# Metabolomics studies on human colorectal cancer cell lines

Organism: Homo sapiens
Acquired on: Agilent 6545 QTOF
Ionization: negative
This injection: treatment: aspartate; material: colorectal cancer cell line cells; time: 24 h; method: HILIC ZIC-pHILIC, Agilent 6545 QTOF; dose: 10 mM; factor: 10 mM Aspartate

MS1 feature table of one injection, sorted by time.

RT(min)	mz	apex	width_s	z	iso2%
13.06	204.103	6.3e3	20	-	-
13.08	225.064	1.1e4	27	-	-
13.08	191.017	3.0e3	135	-	-
13.12	187.097	4.5e3	22	-	-
13.12	494.993	3.9e3	9	-	-
13.13	120.053	5.6e3	33	-	-
13.13	113.036	4.6e3	16	-	-
13.14	192.033	3.5e3	26	-	-
13.14	247.454	2.7e3	8	-	-
13.15	187.114	2.8e3	16	-	-
13.20	108.033	2.6e3	25	-	-
13.21	231.105	3.7e3	7	-	-
13.23	784.148	4.3e3	18	1	-
13.24	283.078	8.9e3	24	-	-
13.24	174.957	3.7e3	38	-	-
13.26	231.088	7.2e3	21	-	-
13.26	416.112	4.3e3	6	-	-
13.29	311.188	2.7e3	85	-	-
13.30	170.997	7.8e3	83	-	-
13.30	283.098	4.3e3	24	-	-
13.30	325.204	2.6e3	7	-	-
13.31	108.020	4.2e3	24	-	-
13.31	164.035	2.5e3	30	-	-
13.33	231.004	4.5e3	145	-	-
13.33	342.025	3.1e3	76	-	-
13.33	201.076	2.8e3	32	-	-
13.33	247.449	2.8e3	10	-	-
13.33	173.056	2.5e3	17	-	-
13.34	265.080	2.6e3	40	-	-
13.35	96.978	4.1e3	4	-	-
13.35	219.098	3.2e3	31	-	-
13.37	138.019	2.4e3	6	-	-
13.37	280.903	2.4e3	142	-	-
13.39	115.920	5.5e3	68	-	-
13.39	353.100	2.3e3	15	-	-
13.40	313.952	3.4e3	48	-	-
13.40	494.991	3.3e3	5	-	-
13.40	235.025	2.4e3	7	-	-
13.41	235.969	3.1e3	9	-	-
13.41	139.015	2.5e3	87	-	-
13.42	122.968	6.3e3	160	-	-
13.42	394.998	4.3e3	7	-	-
13.43	295.002	2.3e3	22	-	-
13.44	96.991	3.2e3	9	-	-
13.44	1007.001	2.4e3	63	-	-
13.47	418.098	4.2e3	5	1	-
13.47	138.942	3.0e3	68	-	-
13.47	297.152	2.5e3	94	-	-
13.48	235.972	3.1e3	32	-	-
13.48	411.089	2.6e3	75	-	-
13.49	135.045	8.7e3	24	-	-
13.49	143.035	7.5e3	36	-	-
13.51	166.054	9.0e3	266	-	-
13.52	394.998	4.7e3	18	-	-
13.52	135.059	4.6e3	21	-	-
13.52	99.045	4.5e3	33	-	-
13.52	247.452	2.7e3	8	-	-
13.52	99.057	2.4e3	29	-	-
13.54	283.097	2.5e3	16	-	-
13.54	174.972	2.5e3	10	-	-
13.55	143.049	3.8e3	40	-	-
13.55	100.934	3.1e3	93	-	-
13.57	326.051	2.9e3	21	-	-
13.60	174.956	5.2e3	39	-	-
13.60	418.099	4.3e3	5	-	-
13.63	120.053	5.1e3	4	-	-
13.63	243.062	3.2e3	22	-	-
13.64	416.112	3.9e3	20	-	-
13.65	494.994	4.1e3	7	-	-
13.65	204.913	4.0e3	83	-	-
13.65	206.065	3.1e3	12	-	-
13.65	102.056	3.0e3	28	-	-
13.66	247.460	2.4e3	6	-	-
13.68	313.952	4.2e3	43	-	-
13.68	180.051	2.7e3	9	-	-
13.68	138.019	2.4e3	16	-	-
13.69	292.891	2.8e3	39	-	-
13.70	188.939	5.5e3	95	-	-
13.70	122.982	3.4e3	51	-	-
13.70	208.934	2.7e3	28	-	-
13.70	325.204	2.4e3	22	-	-
13.72	313.930	8.2e3	72	-	-
13.72	174.971	3.1e3	23	-	-
13.73	603.987	2.6e3	11	-	-
13.74	146.082	3.9e3	15	-	-
13.77	352.098	7.9e3	47	-	-
13.77	173.082	4.3e3	16	-	-
13.77	331.001	3.4e3	30	-	-
13.77	81.046	2.9e3	22	-	-
13.78	252.035	2.8e3	14	-	-
13.81	235.971	3.0e3	23	-	-
13.81	111.004	2.6e3	7	-	-
13.81	310.901	2.5e3	41	-	-
13.82	235.953	6.1e3	139	-	-
13.83	115.934	3.2e3	76	-	-
13.83	96.989	2.8e3	18	-	-
13.85	122.982	3.0e3	26	-	-
13.85	294.903	2.6e3	35	-	-
13.86	418.099	4.8e3	14	-	-
13.90	120.053	5.6e3	55	-	-
13.91	435.106	3.7e3	9	-	-
13.91	257.936	2.5e3	114	-	-
13.92	159.066	9.4e3	24	1	-
13.92	258.940	3.3e3	80	-	-
13.93	494.993	3.7e3	7	-	-
13.95	159.081	4.8e3	23	-	-
13.97	149.045	1.2e4	20	-	-
13.99	320.895	2.5e3	68	-	-
14.01	149.060	6.8e3	21	-	-
14.01	290.036	3.8e3	24	-	-
14.01	331.001	3.4e3	53	-	-
14.01	277.092	3.1e3	18	-	-
14.02	156.065	3.4e3	16	-	-
14.03	255.132	6.4e3	16	1	-
14.03	255.152	3.2e3	15	-	-
14.03	105.019	2.6e3	12	-	-
14.05	146.966	2.8e3	22	-	-
14.05	290.057	2.4e3	23	-	-
14.06	326.031	5.1e3	31	-	-
14.06	326.051	3.2e3	31	-	-
14.08	444.995	4.1e3	29	-	-
14.11	203.056	2.4e3	16	-	-
14.12	174.956	4.0e3	18	-	-
14.12	247.459	2.5e3	5	-	-
14.12	174.971	2.4e3	9	-	-
14.13	252.015	3.3e3	12	-	-
14.14	188.955	2.9e3	91	-	-
14.14	113.024	2.4e3	12	-	-
14.15	203.090	2.4e3	16	-	-
14.17	228.931	3.1e3	57	-	-
14.19	222.044	2.5e3	20	-	-
14.20	352.098	5.7e3	8	-	-
14.20	189.076	2.6e3	48	-	-
14.21	253.117	3.3e3	10	-	-
14.21	235.971	3.0e3	15	-	-
14.22	808.117	2.7e3	17	-	-
14.25	211.079	3.0e3	20	-	-
14.26	167.071	7.3e3	19	-	-
14.27	416.112	3.3e3	27	-	-
14.28	212.023	9.2e3	18	-	-
14.28	212.041	4.5e3	18	-	-
14.29	177.040	5.2e3	24	-	-
14.29	177.056	2.7e3	20	-	-
14.30	418.099	4.7e3	11	-	-
14.31	211.061	6.2e3	22	-	-
14.31	494.993	3.8e3	24	-	-
14.31	167.087	3.3e3	26	-	-
14.31	161.054	3.0e3	20	-	-
14.31	295.002	2.3e3	23	-	-
14.32	96.990	3.1e3	7	-	-
14.32	247.454	2.5e3	5	-	-
14.35	394.998	5.3e3	22	-	-
14.35	175.075	2.9e3	4	-	-
14.36	205.100	1.1e4	17	-	-
14.37	116.928	3.2e3	10	-	-
14.38	154.047	4.2e3	16	-	-
14.39	352.097	4.7e3	13	-	-
14.39	267.050	3.6e3	18	-	-
14.39	87.009	3.1e3	43	-	-
14.40	251.120	6.7e3	19	-	-
14.40	173.045	2.8e3	20	-	-
14.40	162.056	2.5e3	20	-	-
14.41	162.041	4.6e3	14	-	-
14.41	122.982	2.8e3	16	-	-
14.43	189.033	3.9e3	58	-	-
14.44	173.082	4.0e3	16	-	-
14.44	96.990	3.3e3	7	-	-
14.44	245.003	2.6e3	52	-	-
14.45	288.020	3.4e3	21	-	-
14.49	694.958	2.4e3	101	-	-
14.52	154.049	3.3e3	9	-	-
14.53	326.033	4.0e3	18	-	-
14.55	243.083	2.6e3	30	-	-
14.56	288.055	9.8e3	20	-	-
14.56	290.087	3.0e3	26	-	-
14.58	238.007	5.1e3	19	-	-
14.58	288.074	5.0e3	15	-	-
14.58	75.020	2.9e3	18	-	-
14.61	562.899	7.1e3	12	-	-
14.61	289.056	2.6e3	20	-	-
14.61	174.971	2.5e3	17	-	-
14.62	238.127	3.3e3	80	-	-
14.63	75.009	4.6e3	18	-	-
14.63	418.099	4.1e3	6	-	-
14.64	239.022	9.2e3	12	-	-
14.64	117.019	3.2e3	20	-	-
14.64	315.984	2.5e3	14	-	-
14.64	386.972	2.4e3	14	-	-
14.64	333.994	2.4e3	20	-	-
14.65	243.061	4.5e3	22	-	-
14.65	435.087	4.5e3	10	-	-
14.65	335.013	4.1e3	12	-	-
14.65	309.015	3.7e3	16	-	-
14.67	308.995	6.6e3	15	-	-
14.67	137.034	4.0e3	19	-	-
14.68	85.041	9.9e3	28	-	-
14.68	316.980	6.9e3	18	-	-
14.68	238.025	2.6e3	23	-	-
14.68	603.988	2.5e3	4	-	-
14.70	334.992	9.0e3	18	-	-
14.70	317.000	3.4e3	15	-	-
14.70	258.940	3.4e3	21	-	-
14.70	189.032	3.2e3	7	-	-
14.71	394.998	4.4e3	17	-	-
14.71	235.970	2.8e3	21	-	-
14.72	1005.009	2.7e3	365	-	-
14.74	140.071	4.8e3	20	-	-
14.74	192.030	3.0e3	26	-	-
14.74	356.032	2.9e3	7	-	-
14.74	355.055	2.8e3	6	-	-
14.74	218.022	2.7e3	27	-	-
14.75	305.044	5.4e3	30	-	-
14.75	148.055	2.3e3	28	-	-
14.76	163.040	7.0e3	21	-	-
14.77	239.022	8.2e3	7	-	-
14.77	308.013	4.0e3	22	-	-
14.77	303.058	3.6e3	13	-	-
14.77	427.085	3.2e3	20	-	-
14.77	187.061	2.8e3	35	-	-
14.77	391.153	2.5e3	26	-	-
14.79	242.041	4.3e3	32	-	-
14.79	294.984	3.1e3	5	-	-
14.79	242.060	2.5e3	32	-	-
14.80	399.119	3.5e3	6	-	-
14.80	405.128	3.4e3	14	-	-
14.80	255.232	3.3e3	268	-	-
14.81	182.072	5.0e3	16	-	-
14.81	265.044	3.9e3	22	-	-
14.81	163.056	3.6e3	22	-	-
14.81	305.065	3.0e3	22	-	-
14.82	421.079	4.0e3	20	-	-
14.82	148.040	3.7e3	28	-	-
14.82	416.112	3.4e3	15	-	-
14.82	258.938	3.3e3	11	-	-
14.82	572.080	3.2e3	19	-	-
14.82	421.102	2.6e3	7	-	-
14.82	151.061	2.3e3	21	-	-
14.83	405.104	7.1e3	18	1	-
14.83	189.035	3.6e3	7	-	-
14.83	494.993	3.4e3	10	-	-
14.83	93.034	2.9e3	22	-	-
14.84	356.034	4.5e3	25	-	-
14.84	544.226	2.6e3	12	-	-
14.85	399.096	7.7e3	16	-	-
14.85	341.172	6.5e3	14	-	-
14.87	166.013	9.5e3	22	-	-
14.87	335.049	9.1e3	15	-	-
14.87	202.066	7.7e3	24	-	-
14.87	222.098	5.7e3	18	1	-
14.87	384.148	4.5e3	12	-	-
14.87	335.070	4.4e3	12	-	-
14.87	124.015	4.4e3	16	-	-
14.87	222.116	3.1e3	17	-	-
14.87	116.007	3.1e3	30	-	-
14.87	124.029	2.6e3	20	-	-
14.88	171.004	8.1e3	20	-	-
14.88	203.054	3.3e3	24	-	-
14.88	61.004	2.5e3	25	-	-
14.89	182.032	5.1e3	19	-	-
14.89	152.996	4.2e3	14	-	-
14.89	60.993	3.9e3	28	-	-
14.89	348.090	2.7e3	17	-	-
14.89	413.071	2.6e3	14	-	-
14.90	101.036	5.2e3	22	-	-
14.90	341.193	3.1e3	7	-	-
14.90	363.154	2.7e3	17	-	-
14.91	355.034	8.6e3	23	-	-
14.91	401.156	2.5e3	16	-	-
14.92	78.960	6.3e3	15	-	-
14.92	166.028	5.6e3	24	-	-
14.92	326.055	3.4e3	39	-	-
14.92	73.030	3.0e3	22	-	-
14.92	153.011	2.6e3	9	-	-
14.92	419.008	2.5e3	16	-	-
14.94	191.055	2.5e3	20	-	-
14.97	71.024	7.1e3	32	-	-
14.97	418.099	4.6e3	7	-	-
14.98	283.078	5.3e3	23	-	-
14.98	161.046	3.0e3	33	-	-
14.98	603.987	2.8e3	18	-	-
14.99	189.033	3.8e3	5	-	-
14.99	345.000	3.5e3	21	-	-
15.00	211.001	5.0e3	16	-	-
15.00	232.094	2.9e3	28	-	-
15.00	149.045	2.6e3	17	-	-
15.01	164.041	2.9e3	7	-	-
15.05	258.941	3.3e3	14	-	-
15.05	283.097	3.3e3	18	-	-
15.05	253.034	2.4e3	8	-	-
15.06	145.061	3.1e3	21	-	-
15.06	338.906	2.5e3	25	-	-
15.10	252.062	4.3e3	24	-	-
15.11	235.971	3.8e3	36	-	-
15.11	190.998	2.5e3	128	-	-
15.11	189.047	2.3e3	10	-	-
15.14	173.973	5.9e3	33	-	-
15.15	234.922	3.2e3	14	-	-
15.16	444.995	3.7e3	61	-	-
15.16	156.947	3.6e3	22	-	-
15.18	155.947	5.2e3	28	-	-
15.18	163.024	3.4e3	24	-	-
15.19	214.072	6.4e3	45	-	-
15.21	136.951	6.8e3	37	-	-
15.21	394.998	4.6e3	9	-	-
15.21	139.999	2.5e3	60	-	-
15.23	313.952	6.3e3	28	-	-
15.24	120.053	5.0e3	34	-	-
15.24	214.089	3.3e3	45	-	-
15.25	161.058	3.5e3	37	-	-
15.25	338.003	3.2e3	18	-	-
15.25	1047.905	3.2e3	31	-	-
15.25	391.907	2.7e3	21	-	-
15.26	174.957	9.1e3	43	-	-
15.26	292.891	8.5e3	24	-	-
15.26	122.983	2.7e3	36	-	-
15.27	164.038	7.4e3	20	-	-
15.27	164.054	4.2e3	20	-	-
15.27	416.112	4.1e3	11	-	-
15.27	561.876	2.9e3	143	-	-
15.27	314.929	2.6e3	26	-	-
15.28	310.923	2.5e3	18	-	-
15.30	233.039	3.8e3	46	-	-
15.30	280.103	3.6e3	18	-	-
15.30	347.102	2.8e3	26	-	-
15.30	603.989	2.6e3	5	-	-
15.32	326.036	4.7e3	8	-	-
15.33	336.897	4.8e3	74	-	-
15.34	189.035	4.7e3	80	-	-
15.34	411.089	4.2e3	35	-	-
15.34	373.082	3.7e3	7	-	-
15.34	155.962	3.1e3	26	-	-
15.34	477.733	2.7e3	14	-	-
15.35	188.939	4.3e3	27	-	-
15.35	239.158	3.4e3	142	-	-
15.36	310.902	5.6e3	25	-	-
15.36	292.911	4.3e3	17	-	-
15.36	156.946	3.8e3	12	-	-
15.36	644.958	2.5e3	94	-	-
15.36	373.103	2.4e3	6	-	-
15.37	353.079	7.4e3	50	1	-
15.37	122.968	4.6e3	34	-	-
15.37	127.026	4.2e3	25	-	-
15.37	310.923	2.9e3	9	-	-
15.37	228.931	2.6e3	27	-	-
15.37	325.539	2.6e3	37	-	-
15.38	242.051	4.9e3	10	-	-
15.38	281.002	3.7e3	39	-	-
15.38	294.902	3.4e3	17	-	-
15.39	137.986	1.0e4	99	-	-
15.39	418.098	5.3e3	10	-	-
15.39	416.112	3.6e3	13	-	-
15.39	444.995	3.6e3	14	-	-
15.39	331.000	3.0e3	24	-	-
15.41	290.087	7.2e3	24	-	-
15.41	344.999	3.2e3	39	-	-
15.41	1005.008	2.7e3	200	-	-
15.42	174.957	6.0e3	10	-	-
15.44	191.066	7.2e3	27	-	-
15.45	290.108	3.9e3	22	-	-
15.47	87.009	4.1e3	24	-	-
15.49	234.924	4.6e3	35	-	-
15.50	288.927	6.4e3	21	-	-
15.50	477.727	2.5e3	12	3	-
15.51	233.942	2.8e3	42	-	-
15.51	214.914	2.6e3	32	-	-
15.51	234.942	2.6e3	7	-	-
15.51	238.996	2.5e3	23	-	-
15.52	326.058	4.8e3	14	-	-
15.52	113.037	2.8e3	22	-	-
15.53	216.036	9.7e3	18	-	-
15.53	179.034	9.4e3	17	-	-
15.53	179.072	8.0e3	19	-	-
15.53	209.951	4.5e3	41	-	-
15.53	394.997	3.9e3	14	-	-
15.54	170.848	8.6e3	22	-	-
15.54	174.828	6.6e3	39	-	-
15.54	168.851	5.4e3	20	-	-
15.54	194.905	3.7e3	64	-	-
15.54	174.844	3.3e3	39	-	-
15.54	494.992	3.0e3	5	-	-
15.55	89.024	1.1e4	24	-	-
15.55	89.036	6.7e3	18	-	-
15.55	113.024	4.0e3	24	-	-
15.55	268.901	3.2e3	46	-	-
15.55	135.059	2.8e3	14	-	-
15.55	664.116	2.6e3	19	-	-
15.55	176.826	2.6e3	22	-	-
15.56	172.846	7.1e3	22	-	-
15.56	288.994	4.1e3	20	-	-
15.58	283.029	8.7e3	23	1	-
15.58	362.006	2.5e3	22	-	-
15.59	123.916	2.4e3	11	-	-
15.60	209.934	1.0e4	41	-	-
15.60	383.051	7.6e3	17	2	-
15.60	810.067	3.3e3	17	-	-
15.60	127.948	2.7e3	24	-	-
15.60	253.036	2.4e3	5	-	-
15.61	788.087	8.5e3	16	1	-
15.61	367.105	5.0e3	12	-	-
15.61	282.037	3.3e3	26	-	-
